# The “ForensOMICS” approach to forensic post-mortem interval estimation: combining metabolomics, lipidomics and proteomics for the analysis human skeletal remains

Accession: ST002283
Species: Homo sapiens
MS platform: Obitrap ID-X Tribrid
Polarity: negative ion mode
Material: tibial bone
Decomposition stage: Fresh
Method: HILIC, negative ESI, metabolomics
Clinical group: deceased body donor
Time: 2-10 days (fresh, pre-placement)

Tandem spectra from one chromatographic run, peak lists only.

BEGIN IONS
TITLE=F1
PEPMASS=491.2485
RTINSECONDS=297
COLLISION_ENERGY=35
100.933 100
115.920 45
151.875 14
158.975 71
331.267 24
409.653 13
445.352 31
455.370 13
END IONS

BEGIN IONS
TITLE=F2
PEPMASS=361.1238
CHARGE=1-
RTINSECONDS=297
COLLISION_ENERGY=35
61.988 100
68.061 7
181.940 7
217.139 9
284.309 8
323.756 7
346.859 8
END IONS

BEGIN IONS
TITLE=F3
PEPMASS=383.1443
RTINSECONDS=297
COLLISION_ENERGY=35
75.923 39
84.009 73
90.003 38
93.912 39
144.964 40
178.897 100
205.128 41
END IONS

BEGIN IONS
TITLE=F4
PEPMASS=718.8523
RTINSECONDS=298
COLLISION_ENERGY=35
119.846 33
132.991 37
132.997 33
174.956 100
242.944 40
408.799 37
456.399 43
463.555 35
481.337 35
672.361 52
END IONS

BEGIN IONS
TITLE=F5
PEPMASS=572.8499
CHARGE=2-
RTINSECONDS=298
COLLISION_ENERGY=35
109.895 9
113.519 8
125.446 13
133.568 10
136.669 10
147.290 17
147.298 20
147.308 49
147.317 33
147.327 22
147.336 22
165.794 12
168.007 11
173.406 100
174.955 15
188.065 14
214.925 15
244.894 13
259.889 14
270.480 15
296.987 14
332.112 15
368.888 20
443.322 15
946.544 16
1135.012 16
END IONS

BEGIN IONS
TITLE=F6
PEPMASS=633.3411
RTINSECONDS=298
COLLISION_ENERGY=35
105.034 100
144.830 78
217.996 77
326.310 72
408.115 96
459.897 76
543.503 73
END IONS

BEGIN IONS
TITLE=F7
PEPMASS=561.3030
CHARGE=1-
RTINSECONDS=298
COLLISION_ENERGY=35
95.113 47
112.985 100
225.237 37
276.268 53
499.484 49
END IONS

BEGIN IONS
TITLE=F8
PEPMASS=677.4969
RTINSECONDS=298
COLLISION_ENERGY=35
84.995 88
381.828 89
429.483 76
535.819 89
674.969 100
END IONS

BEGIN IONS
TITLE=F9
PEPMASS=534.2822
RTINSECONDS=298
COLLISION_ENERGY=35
154.051 95
285.227 94
405.010 93
422.857 100
END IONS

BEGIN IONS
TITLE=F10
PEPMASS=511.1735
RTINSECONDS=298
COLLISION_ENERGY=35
73.992 24
102.956 73
112.985 32
238.870 23
238.931 57
306.918 37
315.062 27
333.072 100
465.170 71
507.689 24
END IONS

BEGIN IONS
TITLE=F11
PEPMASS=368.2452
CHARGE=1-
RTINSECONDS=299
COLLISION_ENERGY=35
69.904 18
92.007 19
93.057 16
144.184 17
183.050 26
197.841 24
199.045 49
224.076 77
232.088 18
296.097 50
324.091 100
344.871 20
END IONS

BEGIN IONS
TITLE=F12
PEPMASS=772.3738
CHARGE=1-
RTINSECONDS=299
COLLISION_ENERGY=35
88.916 14
100.933 45
115.920 58
144.171 25
157.118 28
158.975 47
174.839 26
183.041 32
410.894 34
462.284 69
594.380 100
716.831 34
726.479 69
END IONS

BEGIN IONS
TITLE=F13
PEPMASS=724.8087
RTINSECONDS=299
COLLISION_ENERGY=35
112.986 62
148.926 45
149.079 47
188.197 47
190.867 47
210.261 48
227.109 52
246.860 42
248.900 74
288.740 46
305.988 50
316.948 100
471.187 49
580.229 51
END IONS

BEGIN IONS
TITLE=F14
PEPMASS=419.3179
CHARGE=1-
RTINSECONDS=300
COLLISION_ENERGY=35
89.024 100
104.964 36
111.005 33
148.956 67
163.936 34
219.094 38
220.946 33
241.801 36
357.283 38
369.336 34
END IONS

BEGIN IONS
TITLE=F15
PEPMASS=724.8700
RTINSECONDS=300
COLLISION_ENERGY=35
112.986 64
151.064 51
248.899 100
316.888 69
384.874 64
506.424 59
717.875 60
END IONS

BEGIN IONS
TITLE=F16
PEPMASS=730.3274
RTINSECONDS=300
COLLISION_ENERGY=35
138.929 29
157.198 33
158.975 34
462.287 100
552.339 91
588.088 32
594.385 77
620.165 31
684.433 99
END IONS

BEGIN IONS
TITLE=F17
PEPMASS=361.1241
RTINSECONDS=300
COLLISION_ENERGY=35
61.988 100
67.992 7
156.924 10
173.996 8
192.126 7
230.291 8
253.106 9
END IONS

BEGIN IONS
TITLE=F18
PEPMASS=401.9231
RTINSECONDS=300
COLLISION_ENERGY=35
65.062 42
83.099 37
105.007 43
120.005 43
129.975 100
136.021 41
161.844 44
182.207 48
283.066 44
317.657 43
332.252 39
342.240 46
END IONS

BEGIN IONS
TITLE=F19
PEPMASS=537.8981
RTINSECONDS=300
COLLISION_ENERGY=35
81.109 45
129.975 100
209.024 47
414.848 47
470.425 51
END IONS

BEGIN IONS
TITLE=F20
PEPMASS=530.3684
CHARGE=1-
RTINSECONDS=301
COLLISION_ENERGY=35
84.009 16
93.055 15
100.183 15
108.695 16
109.600 18
109.778 16
125.363 16
145.354 18
148.218 15
149.725 14
171.346 16
173.401 54
173.410 100
193.272 16
318.160 17
END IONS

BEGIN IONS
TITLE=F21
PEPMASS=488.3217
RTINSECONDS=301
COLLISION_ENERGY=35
75.998 83
84.009 96
94.944 86
140.063 78
223.910 84
256.128 87
406.210 100
411.090 88
END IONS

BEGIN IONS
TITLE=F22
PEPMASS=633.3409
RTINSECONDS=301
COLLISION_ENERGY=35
97.894 78
150.142 89
215.982 73
221.922 83
281.836 70
331.321 84
451.957 100
586.789 85
623.419 74
END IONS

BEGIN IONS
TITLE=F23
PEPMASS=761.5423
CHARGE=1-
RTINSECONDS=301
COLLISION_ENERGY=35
164.211 14
164.853 12
168.042 21
208.985 13
240.178 15
247.158 13
341.934 14
507.495 17
701.521 100
END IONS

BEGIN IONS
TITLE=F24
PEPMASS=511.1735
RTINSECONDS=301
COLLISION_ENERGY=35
83.974 20
85.931 18
102.956 77
112.985 28
127.168 18
158.936 19
228.013 21
238.931 25
258.208 19
260.882 18
333.072 100
333.868 18
397.040 24
465.169 61
END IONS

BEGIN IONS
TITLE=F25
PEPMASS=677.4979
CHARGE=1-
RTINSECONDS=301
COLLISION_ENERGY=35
80.807 12
102.492 14
120.166 14
146.433 14
173.400 22
173.409 100
198.586 13
205.283 15
251.581 13
269.612 16
422.409 15
506.149 18
624.497 15
END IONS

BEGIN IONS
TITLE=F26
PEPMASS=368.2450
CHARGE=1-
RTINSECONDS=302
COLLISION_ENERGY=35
156.998 27
183.050 19
186.870 16
224.076 58
291.254 18
296.096 60
324.092 100
352.758 19
END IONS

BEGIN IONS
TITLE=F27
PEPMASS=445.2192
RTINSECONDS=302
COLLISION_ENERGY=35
68.966 5
68.995 27
72.048 5
86.874 5
104.953 6
112.985 100
132.860 5
204.022 5
END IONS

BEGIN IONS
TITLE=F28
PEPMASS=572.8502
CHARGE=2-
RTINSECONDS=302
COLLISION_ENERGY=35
107.474 10
108.252 9
110.248 9
110.879 9
112.774 11
114.033 11
116.065 9
120.222 12
133.776 14
135.903 12
139.909 12
147.285 15
147.296 25
147.304 39
147.314 62
147.323 19
147.333 18
147.341 19
164.329 15
171.337 15
173.404 100
173.413 27
174.955 21
191.454 14
198.118 16
208.711 16
232.509 14
298.164 15
308.401 17
356.435 16
358.203 14
480.294 27
526.338 35
652.398 17
709.969 18
733.525 19
END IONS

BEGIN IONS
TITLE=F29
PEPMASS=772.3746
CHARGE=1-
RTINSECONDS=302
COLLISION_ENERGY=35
88.991 16
89.110 14
91.079 15
91.899 15
100.933 34
100.969 18
104.914 17
115.920 46
415.484 33
418.441 32
462.286 58
489.113 36
594.381 100
603.125 31
END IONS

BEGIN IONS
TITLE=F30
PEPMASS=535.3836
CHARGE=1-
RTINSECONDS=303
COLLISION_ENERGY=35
83.876 28
89.024 100
94.938 33
170.135 29
215.818 28
316.386 32
348.348 28
369.156 32
429.846 33
END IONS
